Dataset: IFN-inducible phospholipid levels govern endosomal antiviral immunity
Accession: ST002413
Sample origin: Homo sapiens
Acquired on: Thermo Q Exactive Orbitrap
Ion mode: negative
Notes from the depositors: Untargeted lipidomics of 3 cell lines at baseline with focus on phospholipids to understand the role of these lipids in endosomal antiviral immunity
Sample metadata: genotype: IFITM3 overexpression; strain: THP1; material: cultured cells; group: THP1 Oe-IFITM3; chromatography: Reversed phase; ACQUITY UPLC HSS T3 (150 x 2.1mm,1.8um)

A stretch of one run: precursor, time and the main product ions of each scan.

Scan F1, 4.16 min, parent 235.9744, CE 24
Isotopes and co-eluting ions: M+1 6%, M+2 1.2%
235.9739:3 208.9510:3 207.9523:3 191.9833:6 59.0125:100

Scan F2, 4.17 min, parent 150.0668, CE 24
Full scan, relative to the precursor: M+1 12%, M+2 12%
150.0665:51 118.8988:36 92.0242:75 80.0492:40 77.0974:29 65.9972:100 65.0131:73

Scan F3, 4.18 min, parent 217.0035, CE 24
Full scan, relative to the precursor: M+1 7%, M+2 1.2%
217.0029:54 215.0099:5 212.0486:3 193.0997:3 174.9920:52 69.0968:2 59.0125:100

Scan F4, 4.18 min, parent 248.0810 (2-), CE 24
471.6797:14 435.4462:16 426.1296:16 248.0795:100 197.9793:15 194.3275:15 126.7340:16 74.7684:15 74.5849:15 55.6804:14

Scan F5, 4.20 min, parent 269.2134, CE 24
269.2137:100 267.2327:29 251.2434:18 153.1561:16 88.0391:52 72.0765:14 59.0125:88

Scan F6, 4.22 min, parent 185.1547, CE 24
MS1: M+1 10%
185.1543:100 183.1388:8 159.0148:20 157.8737:8 115.9200:10 106.9286:7 67.9199:8 59.0125:13

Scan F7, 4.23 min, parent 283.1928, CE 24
283.1927:81 281.2492:100 264.1993:67 249.8743:28 239.2016:64 201.0249:38 99.1002:22 97.0158:55

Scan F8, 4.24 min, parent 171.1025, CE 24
171.1023:100 127.1119:22 127.0757:12 89.0233:18 83.0239:15 62.0457:10 57.0332:8

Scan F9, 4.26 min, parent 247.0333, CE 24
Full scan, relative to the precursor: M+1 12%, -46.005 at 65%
247.0330:100 184.0018:5 154.1731:3 141.0157:4 119.1137:3 108.1049:3 59.0125:3 57.9970:3

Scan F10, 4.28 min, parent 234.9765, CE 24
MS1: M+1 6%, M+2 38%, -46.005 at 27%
234.9762:3 207.9524:4 191.9837:8 59.0125:100

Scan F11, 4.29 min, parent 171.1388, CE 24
171.1387:100 168.9889:7 134.9064:7 127.1117:23 125.0967:7 108.9099:7 89.0233:17 85.0925:6 83.0238:8 59.0123:8

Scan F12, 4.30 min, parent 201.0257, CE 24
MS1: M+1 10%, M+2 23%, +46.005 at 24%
201.0257:24 199.1701:34 199.1342:7 157.0353:12 116.9275:13 108.0375:4 107.1241:3 66.8904:4 60.0158:4 59.0125:100

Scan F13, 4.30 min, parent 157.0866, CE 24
157.0864:38 116.9274:6 115.9197:100 113.9250:20 113.0958:12 111.0805:5 100.9325:30 98.9380:5 59.0125:23 57.9742:7

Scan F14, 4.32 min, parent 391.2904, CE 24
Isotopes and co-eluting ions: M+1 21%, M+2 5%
200.3579:11 101.1560:10 90.2052:9 59.0125:100 50.0736:9

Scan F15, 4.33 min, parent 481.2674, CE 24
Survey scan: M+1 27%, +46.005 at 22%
367.6791:94 226.7729:100 225.2633:89 93.9606:77 59.0124:91

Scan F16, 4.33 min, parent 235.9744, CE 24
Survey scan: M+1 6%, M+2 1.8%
235.9746:3 207.9517:3 191.9836:7 175.9624:2 60.0158:2 59.0125:100

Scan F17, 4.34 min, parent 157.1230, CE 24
157.1228:100 116.9273:5 115.9196:66 113.9254:15 113.0959:10 111.0803:4 100.9324:17 99.9244:5 59.0124:15 57.9745:4

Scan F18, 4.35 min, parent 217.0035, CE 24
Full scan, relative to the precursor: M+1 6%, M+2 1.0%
217.0028:49 215.0111:4 174.9918:52 60.0157:4 59.0125:100

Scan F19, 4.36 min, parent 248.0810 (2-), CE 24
378.1086:16 248.0804:100 154.3662:16 108.0270:16 85.8654:13 83.3179:16 69.5722:14 62.5529:16 58.3994:14

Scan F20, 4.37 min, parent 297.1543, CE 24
297.1548:100 293.5866:18 155.6673:18 146.0286:17 90.6667:17 67.1814:13 63.2382:12 51.5236:11

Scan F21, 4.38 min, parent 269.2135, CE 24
269.2163:100 267.2343:20 170.8702:12 69.9916:10 59.0124:50

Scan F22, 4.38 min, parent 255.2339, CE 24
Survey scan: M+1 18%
255.2334:100 253.2182:2

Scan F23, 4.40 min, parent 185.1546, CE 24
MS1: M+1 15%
185.1545:100 183.1395:14 159.0146:26 141.0911:14 83.9108:9 59.0124:13

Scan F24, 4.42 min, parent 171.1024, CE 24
171.1021:100 169.1227:15 127.1119:28 127.0760:13 101.0253:9 89.0231:27 83.0238:11 65.0131:11 59.0124:9

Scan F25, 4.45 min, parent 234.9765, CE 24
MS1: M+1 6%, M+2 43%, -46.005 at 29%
234.9760:3 208.9506:2 207.9521:5 191.9830:8 190.9862:2 59.0125:100

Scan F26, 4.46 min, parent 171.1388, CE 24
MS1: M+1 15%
171.1385:100 157.1010:4 153.9580:4 153.0914:4 127.1116:11 116.0367:4 89.0231:10 60.9169:3 57.0330:3

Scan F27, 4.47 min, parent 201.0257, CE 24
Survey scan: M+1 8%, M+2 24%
201.0255:35 199.1703:28 199.1336:9 199.0963:5 167.8049:4 157.8679:4 157.0347:9 116.9275:17 99.9246:4 59.0125:100

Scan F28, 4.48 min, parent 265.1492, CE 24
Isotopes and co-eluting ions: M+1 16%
265.1487:100 212.1176:14 203.7373:13 169.3927:12 157.3204:12 154.7065:14 132.3151:13 129.5603:12 108.5945:14 97.4965:12

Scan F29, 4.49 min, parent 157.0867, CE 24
157.0867:38 116.9280:8 115.9197:100 113.9251:18 113.0961:11 100.9325:28 99.9250:6 60.0665:4 59.0124:18 57.9745:6

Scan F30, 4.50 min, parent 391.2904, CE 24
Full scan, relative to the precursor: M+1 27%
330.8193:7 88.0359:6 60.9288:6 59.0125:100 54.0659:5 54.0384:6

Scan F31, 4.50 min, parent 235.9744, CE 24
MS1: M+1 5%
209.9480:3 207.9522:4 191.9835:7 60.0159:2 59.0125:100

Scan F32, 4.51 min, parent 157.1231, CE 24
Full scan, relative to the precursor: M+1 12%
157.1228:100 130.0404:4 116.9274:7 115.9197:61 113.9252:20 113.0963:6 100.9323:17 99.9246:3 59.0126:17 57.9742:5

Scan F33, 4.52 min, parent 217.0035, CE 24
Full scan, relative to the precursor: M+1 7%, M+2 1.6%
217.0031:62 215.0087:5 175.9952:4 174.9921:55 149.1252:3 59.0125:100

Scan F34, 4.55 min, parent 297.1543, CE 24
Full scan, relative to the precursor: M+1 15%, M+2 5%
297.1538:100 290.0393:5 77.0711:5

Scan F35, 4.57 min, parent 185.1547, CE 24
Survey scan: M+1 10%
185.1545:100 183.1389:10 167.8252:8 159.0140:15 115.9197:8 100.9330:10 59.0123:10

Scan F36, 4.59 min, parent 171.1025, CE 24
171.1023:100 169.0856:12 127.1117:41 89.0234:13 71.0491:12 59.0124:9

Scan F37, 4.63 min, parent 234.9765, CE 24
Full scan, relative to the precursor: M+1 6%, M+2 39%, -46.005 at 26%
234.9755:3 208.9497:2 207.9526:5 191.9832:9 190.9855:2 175.9617:2 59.0125:100

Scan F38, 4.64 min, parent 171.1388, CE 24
171.1386:100 169.1227:8 159.0788:6 154.9484:6 144.9987:7 127.1118:23 89.0231:20 83.0240:9 73.9388:6 71.0488:7

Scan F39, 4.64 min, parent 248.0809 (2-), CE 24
459.9779:15 248.0809:100 231.0050:12 202.1100:13 201.2918:12 82.5742:11 78.0019:13 63.2805:11

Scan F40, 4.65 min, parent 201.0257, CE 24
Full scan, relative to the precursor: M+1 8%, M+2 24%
201.0254:25 199.1701:42 199.1340:11 157.0350:8 116.9275:19 59.0125:100 50.0756:4

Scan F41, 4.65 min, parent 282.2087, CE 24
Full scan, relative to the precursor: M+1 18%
282.2104:100 264.1974:30 239.2014:27 111.1170:15 109.9736:16 97.0156:32

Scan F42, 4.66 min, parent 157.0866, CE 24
157.0868:47 139.0752:8 116.9272:9 115.9197:100 113.9251:22 113.0959:12 100.9325:27 89.0230:7 59.0124:21 57.9742:13

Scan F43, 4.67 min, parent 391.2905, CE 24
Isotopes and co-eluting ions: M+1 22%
361.1093:7 285.4778:7 221.4625:8 136.5271:8 127.1843:7 110.3809:7 107.8419:6 106.1778:7 59.0126:100 51.3057:5

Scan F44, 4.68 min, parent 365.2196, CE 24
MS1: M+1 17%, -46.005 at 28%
224.2573:95 198.9612:97 122.0513:100 115.1354:94 76.0110:88

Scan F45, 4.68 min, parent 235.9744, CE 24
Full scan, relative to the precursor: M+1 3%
235.9735:2 209.9474:2 207.9527:2 191.9836:6 59.0125:100

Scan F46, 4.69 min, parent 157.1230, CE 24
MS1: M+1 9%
157.1227:100 116.9271:5 115.9196:64 113.9253:17 113.0959:11 111.0801:5 100.9325:20 98.9377:6 92.0757:4 59.0125:14

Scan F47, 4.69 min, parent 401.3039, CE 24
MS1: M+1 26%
313.8692:6 269.0342:15 151.8935:5 102.0549:100 59.0125:99 53.9551:4

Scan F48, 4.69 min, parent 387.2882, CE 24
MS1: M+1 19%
333.7660:31 183.7926:30 102.0546:100 100.8558:23

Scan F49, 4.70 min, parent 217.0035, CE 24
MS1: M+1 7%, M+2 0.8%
217.0027:45 215.0101:8 184.0174:3 175.0276:4 174.9919:60 158.0657:3 129.9747:3 112.0999:3 61.9873:3 59.0125:100

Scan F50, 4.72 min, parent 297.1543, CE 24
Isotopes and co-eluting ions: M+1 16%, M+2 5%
297.2812:1 297.2446:3 297.1538:100

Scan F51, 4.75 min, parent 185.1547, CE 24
185.1543:100 183.1382:15 159.0141:10 141.0916:12 118.8577:9 92.0737:7 59.0126:11 53.9262:7

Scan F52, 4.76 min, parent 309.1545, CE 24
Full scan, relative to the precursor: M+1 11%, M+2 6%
309.1534:100 275.9556:14 199.1704:43 75.9287:14 51.9192:11

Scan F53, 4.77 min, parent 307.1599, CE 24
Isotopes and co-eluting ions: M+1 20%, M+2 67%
307.1596:68 296.9727:23 258.0454:21 200.1756:25 199.1700:100 59.0124:18

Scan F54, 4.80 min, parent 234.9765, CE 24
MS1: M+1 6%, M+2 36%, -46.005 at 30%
234.9765:2 207.9526:5 191.9830:8 190.9855:2 59.0125:100

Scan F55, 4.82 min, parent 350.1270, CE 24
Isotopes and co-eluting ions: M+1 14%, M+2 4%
350.1273:9 341.1440:2 266.1524:17 265.1485:100 96.9585:2 92.0732:3 61.9869:6

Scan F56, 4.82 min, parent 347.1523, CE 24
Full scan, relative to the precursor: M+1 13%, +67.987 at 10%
266.1523:18 265.1487:100 246.0190:4 202.8549:4 78.8839:4

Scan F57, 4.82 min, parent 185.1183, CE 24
185.1186:100 183.1386:23 182.8581:19 159.0137:22 138.9513:17 124.9995:19 82.0864:18 59.0124:29

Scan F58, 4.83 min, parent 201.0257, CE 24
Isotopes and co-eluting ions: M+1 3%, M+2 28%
201.0256:26 199.1697:38 199.1337:8 159.8926:7 157.0343:6 116.9275:15 103.0496:5 99.9246:7 59.0125:100

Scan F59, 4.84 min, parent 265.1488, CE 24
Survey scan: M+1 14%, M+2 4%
265.1485:100 96.9589:15

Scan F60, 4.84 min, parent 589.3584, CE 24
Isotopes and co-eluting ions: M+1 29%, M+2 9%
266.1515:12 265.1486:100 96.9589:2 92.0731:2

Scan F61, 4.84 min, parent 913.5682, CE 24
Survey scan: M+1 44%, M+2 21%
266.1518:10 265.1486:100

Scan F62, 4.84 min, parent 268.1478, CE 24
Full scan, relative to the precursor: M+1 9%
268.1478:10 266.1519:100 98.9630:2 98.9547:10 96.9589:18

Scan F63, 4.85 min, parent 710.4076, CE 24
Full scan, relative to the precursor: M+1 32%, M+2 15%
344.9640:4 266.1523:9 265.1772:5 265.1485:100 220.8446:4 97.9317:4 92.0739:10 70.0249:3 62.9340:3

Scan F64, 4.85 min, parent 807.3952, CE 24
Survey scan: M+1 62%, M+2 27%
763.0312:5 737.7361:4 510.8953:4 365.0756:10 336.2033:4 266.1523:10 265.1487:100 181.9364:4 158.9748:5 115.9189:5

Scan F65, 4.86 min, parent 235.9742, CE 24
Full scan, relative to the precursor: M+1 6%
235.9735:2 207.9521:3 191.9837:5 59.0125:100

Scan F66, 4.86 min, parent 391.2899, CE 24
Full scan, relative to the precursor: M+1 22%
265.1503:12 199.5366:8 160.6164:7 143.4119:7 103.1825:7 95.8859:9 85.7678:8 60.7608:7 60.3464:9 59.0125:100

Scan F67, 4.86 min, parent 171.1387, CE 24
171.1385:100 134.1590:6 127.1119:29 125.8917:32 92.0737:16 61.9868:13 58.0285:6 51.0609:5

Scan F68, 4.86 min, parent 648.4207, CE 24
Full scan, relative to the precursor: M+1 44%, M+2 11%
636.1160:16 606.5773:16 569.5312:17 565.7782:15 266.9064:14 266.1520:18 265.1490:100 172.9011:16 92.0747:20

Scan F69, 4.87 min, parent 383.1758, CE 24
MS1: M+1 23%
323.1531:29 297.1534:27 150.1681:17 123.0075:18 83.8995:16 59.0125:100

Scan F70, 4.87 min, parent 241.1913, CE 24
239.2018:63 194.9057:45 75.0315:38 61.9870:35 59.0125:100

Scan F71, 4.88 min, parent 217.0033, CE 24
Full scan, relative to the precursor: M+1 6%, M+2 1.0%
217.0034:42 215.0090:7 184.8581:4 175.9956:4 175.0159:4 174.9920:55 171.8848:7 124.9538:3 59.0125:100 50.9175:3

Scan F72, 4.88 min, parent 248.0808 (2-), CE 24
364.9966:17 280.4407:16 248.0812:100 220.6866:18 135.9166:15 125.6653:14 92.0780:18 67.1594:13 56.0949:15 51.1036:17

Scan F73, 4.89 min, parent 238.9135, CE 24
238.9131:22 223.0279:19 220.9034:15 194.9054:44 142.9248:13 116.9275:41 115.1286:10 65.0424:10 61.9870:22 59.0125:100

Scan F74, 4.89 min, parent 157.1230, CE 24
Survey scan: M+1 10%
157.1228:100 139.0759:5 116.9270:7 115.9197:78 113.9253:16 113.0959:11 100.9325:24 98.9376:6 59.0124:15 57.9743:6

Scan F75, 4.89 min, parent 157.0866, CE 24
157.0867:37 116.9271:8 115.9197:100 113.9250:26 113.0960:14 100.9326:21 99.9241:8 98.9381:7 59.0124:16 57.9742:8

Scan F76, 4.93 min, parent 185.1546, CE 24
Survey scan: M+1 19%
185.1544:100 183.1384:17 159.0143:12 61.9870:9 59.0126:11

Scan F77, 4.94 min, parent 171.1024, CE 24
171.1025:100 169.0867:13 127.1118:21 89.0231:18 78.0119:7 65.9423:6 59.0124:10

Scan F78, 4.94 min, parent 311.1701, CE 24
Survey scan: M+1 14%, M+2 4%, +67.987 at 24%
311.1693:100 309.1534:22 299.9536:9 291.3350:9 153.1744:8

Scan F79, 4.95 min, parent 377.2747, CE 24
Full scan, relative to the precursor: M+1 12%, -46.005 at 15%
322.7949:84 275.8138:89 250.6729:100 207.6462:71 115.5418:69

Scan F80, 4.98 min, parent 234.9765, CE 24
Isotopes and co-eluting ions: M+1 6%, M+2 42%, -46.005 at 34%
234.9780:2 207.9524:6 191.9842:6 59.0125:100

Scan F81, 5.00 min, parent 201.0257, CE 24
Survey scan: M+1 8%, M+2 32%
201.0251:37 199.1705:42 199.1343:14 157.0345:13 116.9274:20 66.0328:5 59.0125:100

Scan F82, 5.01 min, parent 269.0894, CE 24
267.2341:52 237.8709:33 166.8239:27 59.0124:100 57.9823:21 56.0300:21

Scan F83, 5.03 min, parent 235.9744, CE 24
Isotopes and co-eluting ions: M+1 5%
235.9749:2 207.9523:2 191.9835:7 59.0125:100

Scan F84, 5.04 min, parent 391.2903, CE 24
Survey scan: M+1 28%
260.7057:6 253.7539:6 146.9453:7 144.1866:7 89.9988:6 59.0125:100

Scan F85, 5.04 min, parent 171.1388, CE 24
171.1384:100 168.9890:9 144.9985:8 127.1119:33 113.9724:7 89.0231:16 83.0240:12 59.0125:12

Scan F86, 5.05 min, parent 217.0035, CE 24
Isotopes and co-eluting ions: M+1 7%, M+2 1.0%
217.0030:48 178.0241:4 174.9920:52 141.9857:4 102.0801:3 96.0304:3 59.0125:100

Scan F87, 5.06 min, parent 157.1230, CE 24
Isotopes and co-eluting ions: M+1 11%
157.1227:100 116.9269:4 115.9197:71 113.9253:12 113.0958:7 100.9325:21 99.9247:4 92.0749:7 59.0124:7 57.9743:8

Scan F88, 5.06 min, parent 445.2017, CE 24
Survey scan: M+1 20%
355.1698:45 311.8500:28 288.0096:30 206.0870:31 162.9624:25 103.0507:26 59.0124:100

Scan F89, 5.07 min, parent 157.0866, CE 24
157.0865:46 139.0764:10 116.9274:13 115.9198:100 113.9250:28 113.0962:15 100.9325:33 78.0295:6 59.0125:27 57.9742:8

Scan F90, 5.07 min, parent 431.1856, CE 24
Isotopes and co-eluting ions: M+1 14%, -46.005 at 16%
354.2633:100 345.7673:94 242.1489:90 216.0854:83 87.0286:84

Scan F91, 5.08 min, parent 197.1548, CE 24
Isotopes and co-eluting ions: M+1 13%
197.1543:100 194.9055:19 180.1575:9 87.9127:9 61.9870:9 59.0124:11

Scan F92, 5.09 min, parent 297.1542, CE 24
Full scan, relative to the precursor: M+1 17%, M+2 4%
297.1537:100 183.0127:2

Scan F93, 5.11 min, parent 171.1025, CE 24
171.1022:100 127.1119:32 127.0753:13 90.9453:10 89.0231:25 83.0239:21 71.0489:9 71.0443:9 59.0125:12

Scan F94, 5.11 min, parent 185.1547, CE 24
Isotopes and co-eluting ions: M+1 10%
185.1543:100 159.0148:19 141.0915:8 116.9950:7 115.9200:10 108.8838:7 100.9324:9 59.0127:7

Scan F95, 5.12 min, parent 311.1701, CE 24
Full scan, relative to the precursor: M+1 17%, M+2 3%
311.1696:100 309.1504:3 87.9314:2 59.0124:2 53.9456:2 51.0391:2

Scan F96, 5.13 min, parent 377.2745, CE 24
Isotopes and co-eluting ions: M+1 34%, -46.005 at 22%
116.9361:90 115.0238:100 81.6987:81 59.5305:75 53.0638:70

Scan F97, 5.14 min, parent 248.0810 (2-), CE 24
406.3914:19 248.0803:100 177.2461:17 134.0164:16 128.3357:17 67.3274:14

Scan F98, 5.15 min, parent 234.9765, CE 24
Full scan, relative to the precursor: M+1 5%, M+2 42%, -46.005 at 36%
207.9524:4 191.9835:8 59.0125:100

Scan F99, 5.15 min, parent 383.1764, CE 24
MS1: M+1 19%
323.1549:24 297.1537:28 220.7943:17 217.0684:17 153.8490:17 59.9859:17 59.0435:14 59.0126:100

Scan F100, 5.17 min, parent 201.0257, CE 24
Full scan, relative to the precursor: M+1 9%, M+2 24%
201.0254:20 199.1703:53 199.1340:8 144.1456:5 116.9276:34 100.9806:5 99.9252:6 61.9872:5 60.0159:5 59.0125:100
